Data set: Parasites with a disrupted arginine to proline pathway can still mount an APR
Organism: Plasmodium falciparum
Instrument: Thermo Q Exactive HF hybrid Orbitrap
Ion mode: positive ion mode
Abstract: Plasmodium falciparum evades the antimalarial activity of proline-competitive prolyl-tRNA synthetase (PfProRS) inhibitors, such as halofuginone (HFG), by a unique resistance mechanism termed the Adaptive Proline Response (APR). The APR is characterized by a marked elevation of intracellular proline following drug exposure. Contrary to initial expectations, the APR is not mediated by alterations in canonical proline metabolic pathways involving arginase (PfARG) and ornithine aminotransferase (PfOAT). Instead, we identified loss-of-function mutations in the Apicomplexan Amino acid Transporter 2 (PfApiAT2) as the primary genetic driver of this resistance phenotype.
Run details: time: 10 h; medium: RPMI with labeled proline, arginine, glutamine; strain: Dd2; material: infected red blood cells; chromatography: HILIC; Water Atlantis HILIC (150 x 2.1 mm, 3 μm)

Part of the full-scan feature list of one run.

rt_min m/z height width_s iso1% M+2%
8.64 141.000 5.8e5 1 - -
8.65 144.982 8.5e5 2 - -
8.65 199.056 1.7e6 2 2 -
8.66 161.100 1.1e6 2 - -
8.66 140.996 5.5e5 9 - -
8.66 141.000 4.9e5 1 - -
8.67 100.076 2.9e6 3 - -
8.67 216.063 1.5e6 4 7 2
8.67 144.982 9.9e5 4 - -
8.67 172.133 5.6e5 9 - -
8.67 146.980 4.1e5 12 - -
8.67 74.096 3.2e6 2 - -
8.67 184.986 2.4e6 8 - -
8.67 279.093 1.1e6 33 - -
8.67 118.086 9.7e5 4 - -
8.67 186.981 8.8e5 9 7 17
8.67 243.170 4.9e5 5 15 -
8.68 196.170 3.0e6 4 - -
8.68 255.101 1.1e6 5 8 -
8.68 102.128 9.1e5 2 - -
8.68 143.959 8.3e5 3 - -
8.68 130.159 7.1e5 4 - -
8.68 125.986 5.4e5 13 5 -
8.69 161.136 8.7e5 6 - -
8.70 158.027 1.7e6 5 - -
8.70 216.085 9.8e5 3 - -
8.71 247.166 3.8e6 3 - -
8.71 74.096 3.1e6 2 - -
8.71 184.986 2.0e6 3 - -
8.71 124.087 1.2e6 3 - -
8.71 202.144 4.6e5 2 - -
8.72 100.076 2.9e6 2 - -
8.72 143.959 7.5e5 1 - -
8.72 151.035 5.7e5 1 - -
8.73 262.164 1.1e6 3 14 -
8.73 118.086 9.2e5 2 - -
8.74 186.981 6.6e5 2 - -
8.74 247.166 3.0e6 4 - -
8.74 143.959 6.9e5 2 - -
8.74 144.982 8.6e5 2 - -
